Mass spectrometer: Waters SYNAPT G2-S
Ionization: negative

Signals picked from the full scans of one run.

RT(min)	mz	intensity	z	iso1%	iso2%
2.28	449.023	1.4e3	1	24	-
2.28	245.438	1.3e3	-	-	-
2.28	245.578	9.5e2	-	-	-
2.28	245.368	9.3e2	-	-	-
2.28	245.637	9.1e2	-	-	-
2.28	245.173	7.8e2	-	-	-
2.28	106.042	6.6e2	-	-	-
2.28	301.039	6.5e2	-	-	-
2.28	759.030	3.7e2	-	-	-
2.28	648.208	3.2e2	-	-	-
2.30	245.657	2.3e3	-	-	-
2.30	669.166	2.3e3	-	-	-
2.30	245.445	1.6e3	-	-	-
2.30	245.168	1.6e3	-	-	-
2.30	415.161	1.5e3	-	-	-
2.30	661.182	1.3e3	-	-	-
2.30	245.625	1.2e3	-	-	-
2.30	245.100	1.2e3	-	-	-
2.30	246.512	1.0e3	-	-	-
2.30	246.573	6.8e2	-	-	-
2.30	245.396	6.7e2	-	-	-
2.30	304.031	4.7e2	-	-	-
2.30	306.102	4.3e2	-	-	-
2.30	150.055	2.1e2	-	-	-
2.32	697.086	2.2e3	-	-	-
2.32	273.091	2.0e3	-	-	-
2.32	642.092	1.9e3	-	-	-
2.32	181.050	1.5e3	-	-	-
2.32	197.046	8.6e2	-	-	-
2.32	509.039	7.9e2	-	-	-
2.32	245.194	7.4e2	-	-	-
2.32	228.124	7.1e2	-	-	-
2.32	543.026	2.8e2	-	-	-
2.32	257.049	2.6e2	-	-	-
2.32	622.102	2.0e2	-	-	-
2.33	245.337	1.2e3	-	-	-
2.33	647.203	8.0e2	-	-	-
2.33	245.298	7.3e2	-	-	-
2.33	663.198	6.3e2	-	-	-
2.33	403.163	5.5e2	-	-	-
